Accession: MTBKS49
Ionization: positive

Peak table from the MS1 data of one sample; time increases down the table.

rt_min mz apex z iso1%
1.14 380.841 2.5e1 - -
1.14 491.848 2.4e1 - -
1.15 398.986 8.0e1 - -
1.15 334.960 5.0e1 - -
1.15 281.049 4.6e1 - -
1.15 232.975 4.0e1 - -
1.15 393.981 3.5e1 - -
1.15 335.972 2.7e1 - -
1.16 238.945 7.3e1 - -
1.16 336.968 5.2e1 - -
1.16 172.976 4.8e1 - -
1.16 454.847 4.7e1 - -
1.16 250.970 4.7e1 - -
1.16 317.963 4.5e1 - -
1.16 446.845 4.2e1 - -
1.16 357.956 3.0e1 - -
1.17 277.969 9.9e1 - -
1.17 452.843 7.0e1 - -
1.17 234.957 6.1e1 - -
1.17 450.845 5.4e1 - -
1.17 533.062 4.8e1 - -
1.17 448.839 4.5e1 - -
1.17 298.087 4.2e1 - -
1.17 243.975 3.3e1 - -
1.17 520.865 2.6e1 - -
1.18 321.957 7.3e1 - -
1.18 169.975 5.6e1 - -
1.18 190.948 4.9e1 - -
1.18 451.844 4.8e1 - -
1.18 449.856 4.8e1 - -
1.18 247.038 4.3e1 - -
1.18 319.971 3.4e1 - -
1.18 338.963 3.3e1 - -
1.18 384.963 2.7e1 - -
1.18 534.872 2.5e1 - -
1.18 264.966 2.5e1 - -
1.18 318.964 2.5e1 - -
1.18 394.982 4.3e1 - -
1.18 235.967 3.0e1 - -
1.18 413.002 2.9e1 - -
1.18 381.838 2.7e1 - -
1.18 187.939 2.5e1 - -
1.19 187.980 6.2e1 - -
1.19 185.974 5.2e1 - -
1.19 158.962 4.7e1 - -
1.19 147.932 4.3e1 - -
1.19 308.971 4.0e1 - -
1.19 436.994 2.5e1 - -
1.20 126.969 2.5e1 - -
1.23 234.954 3.9e1 - -
1.23 368.972 6.6e1 - -
1.23 378.973 5.3e1 - -
1.23 406.974 5.2e1 - -
1.23 129.017 4.8e1 - -
1.23 319.977 3.0e1 - -
1.23 157.976 3.0e1 - -
1.23 405.976 2.9e1 - -
1.24 275.975 5.4e1 - -
1.24 438.996 5.0e1 - -
1.24 363.965 3.5e1 - -
1.24 270.973 2.9e1 - -
1.24 282.049 2.6e1 - -
1.25 271.971 1.0e2 - -
1.25 278.961 7.1e1 - -
1.25 158.965 7.0e1 - -
1.25 280.955 4.7e1 - -
1.25 383.831 2.5e1 - -
1.26 116.954 4.2e1 - -
1.26 149.025 3.0e1 - -
1.26 352.965 2.3e1 - -
1.27 256.078 3.5e1 - -
1.27 379.848 2.3e1 - -
1.28 182.962 8.6e1 - -
1.28 298.084 4.4e1 - -
1.28 384.835 3.6e1 - -
1.28 382.840 3.3e1 - -
1.28 146.958 2.5e1 - -
1.29 114.956 8.4e1 - -
1.29 223.063 4.4e1 - -
1.29 169.981 3.1e1 - -
1.30 297.078 1.1e2 - -
1.30 477.955 1.0e2 - -
1.30 182.028 8.7e1 - -
1.30 720.014 7.1e1 - -
1.30 243.972 6.9e1 - -
1.30 281.049 6.7e1 - -
1.30 142.988 5.9e1 - -
1.30 171.988 5.2e1 - -
1.30 132.047 3.8e1 - -
1.30 245.968 3.6e1 - -
1.30 164.019 3.1e1 - -
1.31 124.040 8.4e1 - -
1.31 173.983 3.2e1 - -
1.31 429.007 3.0e1 - -
1.31 394.977 2.5e1 - -
1.32 146.952 2.7e1 - -
1.32 386.849 2.6e1 - -
1.33 383.837 3.7e1 - -
1.33 161.968 3.5e1 - -
1.34 128.951 4.9e1 - -
1.34 380.842 4.5e1 - -
1.34 116.951 3.4e1 - -
1.34 310.968 2.8e1 - -
1.34 144.961 2.4e1 - -
1.35 149.932 3.4e1 - -
1.35 187.982 2.7e1 - -
1.36 271.966 4.6e1 - -
1.36 130.966 3.5e1 - -
1.36 185.987 3.4e1 - -
1.36 188.976 3.3e1 - -
1.36 162.022 3.2e1 - -
1.36 381.836 2.6e1 - -
1.39 139.986 8.4e1 - -
1.39 188.972 3.4e1 - -
1.39 178.989 2.5e1 - -
1.40 201.968 5.0e1 - -
1.40 454.992 4.9e1 1 27
1.40 116.955 4.7e1 - -
1.40 180.049 2.6e1 - -
1.40 103.964 2.4e1 - -
1.40 133.032 6.1e1 - -
1.40 358.087 3.4e1 - -
1.40 414.003 3.2e1 - -
1.40 378.843 2.8e1 - -
1.40 379.838 2.7e1 - -
1.41 117.960 6.3e1 - -
1.41 104.052 3.0e1 - -
1.41 364.009 2.9e1 - -
1.42 154.965 6.1e1 - -
1.42 308.973 5.6e1 - -
1.42 159.967 2.3e1 - -
1.43 487.019 3.9e1 - -
1.43 385.837 3.3e1 - -
1.43 356.068 2.9e1 - -
1.44 383.838 3.9e1 - -
1.44 130.049 3.8e1 - -
1.44 801.049 2.3e1 - -
1.45 100.507 4.4e1 - -
1.45 233.055 8.6e1 - -
1.45 201.963 5.0e1 - -
1.45 311.092 4.8e1 - -
1.45 125.966 3.6e1 - -
1.45 161.966 2.7e1 - -
1.46 579.958 2.9e1 - -
1.46 441.980 2.7e1 - -
1.47 482.100 9.5e1 - -
1.47 437.963 5.8e1 - -
1.47 139.001 5.3e1 - -
1.47 162.020 4.6e1 - -
1.47 428.036 3.9e1 - -
1.47 298.078 3.3e1 - -
1.47 185.984 2.9e1 - -
1.47 433.857 2.3e1 - -
1.48 664.111 6.0e1 - -
1.48 438.976 4.9e1 - -
1.48 137.963 3.5e1 - -
1.48 542.066 3.2e1 - -
1.48 428.029 2.9e1 - -
1.48 456.995 2.8e1 - -
1.48 426.967 2.5e1 - -
1.49 442.971 8.6e1 - -
1.49 287.969 8.4e1 - -
1.49 393.983 6.6e1 - -
1.49 123.053 6.1e1 - -
1.49 487.008 4.5e1 - -
1.49 382.834 3.9e1 - -
1.49 204.964 3.1e1 - -
1.49 424.967 2.9e1 - -
1.50 294.957 8.5e1 - -
1.50 129.017 7.6e1 - -
1.50 380.841 3.2e1 - -
1.51 138.998 4.9e1 - -
1.51 734.029 3.3e1 - -
1.51 488.991 2.9e1 - -
1.51 223.060 2.8e1 - -
1.51 177.055 2.9e1 - -
1.51 493.818 2.4e1 - -
1.52 422.961 3.0e1 - -
1.54 361.949 6.5e1 - -
1.54 261.053 4.9e1 - -
1.54 730.032 4.5e1 - -
1.54 466.956 4.0e1 - -
1.54 684.991 3.5e1 - -
1.54 378.975 3.1e1 - -
1.54 810.921 2.5e1 - -
1.55 297.077 8.1e1 - -
1.55 460.014 5.8e1 - -
1.55 690.004 5.7e1 1 60
1.55 707.991 4.1e1 - -
1.55 407.014 3.9e1 - -
1.55 364.958 3.4e1 - -
1.55 127.038 3.0e1 - -
1.56 292.987 1.0e2 - -
1.56 682.989 8.1e1 - -
1.56 443.987 7.6e1 - -
1.56 851.052 7.5e1 - -
1.56 928.010 7.3e1 1 93
1.56 974.968 6.2e1 - -
1.56 935.020 5.9e1 1 54
1.56 145.048 5.4e1 - -
1.56 702.007 5.0e1 - -
1.56 853.063 4.8e1 - -
1.56 445.982 3.6e1 - -
1.56 128.052 3.3e1 - -
1.56 418.007 3.3e1 - -
1.56 741.924 3.1e1 - -
1.56 628.010 3.0e1 - -
1.56 1427.961 2.8e1 - -
1.56 494.465 2.8e1 - -
1.56 168.047 2.6e1 - -
1.56 488.975 2.3e1 - -
1.56 851.062 8.0e1 - -
1.56 953.005 7.2e1 1 52
1.56 467.967 6.3e1 - -
1.56 700.010 6.2e1 - -
1.56 934.029 6.2e1 - -
1.56 397.046 6.2e1 - -
1.56 489.991 6.0e1 - -
1.56 637.023 6.0e1 - -
1.56 706.005 5.8e1 - -
1.56 461.976 5.6e1 - -
1.56 1425.993 4.9e1 1 60
1.56 478.006 4.7e1 - -
1.56 1423.977 4.6e1 - -
1.56 438.049 4.4e1 - -
1.56 380.076 4.3e1 - -
1.56 490.969 3.8e1 - -
1.56 656.016 3.7e1 - -
1.56 114.038 3.6e1 - -
1.56 720.016 3.0e1 - -
1.56 1056.903 2.6e1 - -
1.57 950.022 6.4e1 - -
1.57 398.044 6.2e1 - -
1.57 465.966 5.8e1 - -
1.57 394.002 5.6e1 - -
1.57 231.974 5.1e1 - -
1.57 466.962 4.8e1 - -
1.57 297.947 4.7e1 - -
1.57 331.920 4.4e1 - -
1.57 951.006 3.1e1 - -
1.57 855.064 2.5e1 - -
1.57 1059.890 2.3e1 - -
1.58 641.025 9.2e1 - -
1.58 130.043 8.6e1 - -
1.58 532.968 7.1e1 - -
1.58 948.047 7.0e1 - -
1.58 966.969 6.5e1 - -
1.58 132.046 5.2e1 - -
1.58 464.961 4.6e1 - -
1.58 415.008 4.3e1 - -
1.58 325.073 4.0e1 - -
1.58 495.456 3.9e1 - -
1.58 453.013 3.9e1 - -
1.58 217.961 3.5e1 - -
1.58 952.005 3.4e1 - -
1.58 1054.908 3.2e1 - -
1.58 293.988 3.2e1 - -
1.58 663.911 2.6e1 - -
1.58 316.941 2.4e1 - -
1.58 937.016 2.3e1 - -
1.59 184.016 5.4e1 - -
1.59 177.052 3.8e1 - -
1.59 447.842 2.6e1 - -
1.59 276.001 2.5e1 - -
1.60 214.969 3.9e1 - -
1.60 290.979 2.7e1 - -
1.60 279.023 2.6e1 - -
1.60 385.840 2.5e1 - -
1.61 409.008 3.6e1 - -
1.62 498.974 3.6e1 - -
1.62 285.935 3.5e1 - -
1.62 317.993 2.5e1 - -
1.63 261.055 5.4e1 - -
1.63 298.084 3.2e1 - -
1.64 130.047 6.2e1 - -
1.64 450.843 5.4e1 - -
1.64 253.966 5.2e1 - -
1.64 454.833 4.5e1 - -
1.64 258.982 3.9e1 - -
1.64 149.023 3.5e1 - -
1.64 116.953 3.5e1 - -
1.64 322.964 2.7e1 - -
1.64 125.967 2.6e1 - -
1.64 331.913 2.3e1 - -
1.65 297.079 8.4e1 - -
1.65 281.048 6.1e1 - -
1.65 453.842 5.2e1 - -
1.65 451.844 4.3e1 - -
1.65 171.969 4.2e1 - -
1.65 449.849 4.2e1 - -
1.65 223.065 3.6e1 - -
1.65 225.971 3.1e1 - -
1.65 117.018 2.6e1 - -
1.65 226.968 2.6e1 - -
1.66 456.847 5.5e1 - -
1.66 229.963 5.2e1 - -
1.66 455.844 4.6e1 - -
1.66 236.949 2.6e1 - -
1.67 404.951 2.4e1 - -
1.67 452.844 6.8e1 - -
1.67 187.970 5.7e1 - -
1.67 217.957 5.2e1 - -
1.67 306.958 3.9e1 - -
1.67 380.839 3.8e1 - -
1.67 256.126 2.9e1 - -
1.68 303.962 3.5e1 - -
1.68 414.818 2.8e1 - -
1.69 231.973 8.7e1 - -
1.69 454.842 5.2e1 - -
1.69 384.838 3.5e1 - -
1.69 396.991 3.3e1 - -
1.69 386.840 3.2e1 - -
1.69 293.988 2.8e1 - -
1.70 224.969 8.9e1 - -
1.70 187.958 6.9e1 - -
1.70 147.938 6.6e1 - -
1.70 233.967 6.6e1 - -
1.70 214.968 6.3e1 - -
1.70 229.969 5.9e1 - -
1.70 452.836 5.0e1 - -
1.70 340.996 4.1e1 - -
1.70 183.965 4.0e1 - -
1.71 144.961 2.6e1 - -
1.73 140.950 3.6e1 - -
1.73 182.963 9.0e1 - -
1.73 297.081 7.2e1 - -
1.73 382.841 3.6e1 - -
1.74 116.951 2.5e1 - -
1.75 139.001 3.0e1 - -
1.75 102.128 2.7e1 - -
1.75 124.040 2.6e1 - -
1.76 380.834 4.2e1 - -
1.76 386.832 3.0e1 - -
1.77 142.987 5.3e1 - -
1.78 130.964 3.4e1 - -
1.78 385.834 2.6e1 - -
1.79 413.011 6.1e1 - -
1.79 147.934 4.8e1 - -
1.79 415.010 3.4e1 - -
1.79 454.859 3.0e1 - -
1.80 189.955 6.2e1 - -
1.80 216.980 5.9e1 - -
1.80 458.867 4.5e1 - -
1.80 226.984 4.4e1 - -
1.80 199.939 4.4e1 - -
1.80 466.916 2.5e1 - -
1.81 308.973 4.3e1 - -
1.81 233.979 3.1e1 - -
1.81 200.944 2.5e1 - -
1.81 241.150 2.3e1 - -
1.82 220.960 6.1e1 - -
1.82 307.982 3.3e1 - -
1.82 255.988 2.7e1 - -
1.82 241.153 2.5e1 - -
1.83 281.045 4.6e1 - -
1.83 222.953 2.9e1 - -
1.84 417.846 4.7e1 - -
1.84 346.049 4.5e1 - -
1.84 422.849 3.6e1 - -
1.84 581.936 3.1e1 - -
1.84 175.981 2.8e1 - -
1.84 223.061 2.8e1 - -
1.84 165.053 1.0e2 - -
1.84 218.961 9.5e1 - -
1.84 219.971 7.4e1 - -
1.84 258.990 6.0e1 - -
1.84 136.075 5.4e1 - -
1.84 143.994 5.3e1 - -
1.84 466.924 3.5e1 - -
1.84 484.109 3.2e1 - -
1.84 222.960 2.8e1 - -
1.84 344.901 2.7e1 - -
1.85 420.853 7.3e1 - -
1.85 256.999 6.8e1 - -
1.85 418.850 6.5e1 - -
1.85 220.955 6.5e1 - -
1.85 452.857 3.4e1 - -
1.89 186.955 7.5e1 - -
1.90 383.834 4.2e1 - -
1.90 177.054 3.8e1 - -
1.90 308.086 3.4e1 - -
1.90 298.080 2.7e1 - -
1.90 161.970 2.4e1 - -
1.91 100.960 3.1e1 - -
1.91 159.962 2.4e1 - -
1.92 380.838 5.1e1 - -
1.92 241.151 3.8e1 - -
1.92 378.840 2.7e1 - -
1.92 119.958 2.6e1 - -
1.93 268.099 6.7e1 - -
1.93 281.048 3.7e1 - -
1.93 138.091 2.6e1 - -
1.94 178.991 2.7e1 - -
1.95 210.062 5.4e1 - -
1.95 210.057 7.6e1 - -
1.95 428.024 6.8e1 - -
1.95 425.019 6.1e1 1 37
1.95 378.836 3.3e1 - -
1.95 511.976 3.3e1 - -
1.95 381.834 3.2e1 - -
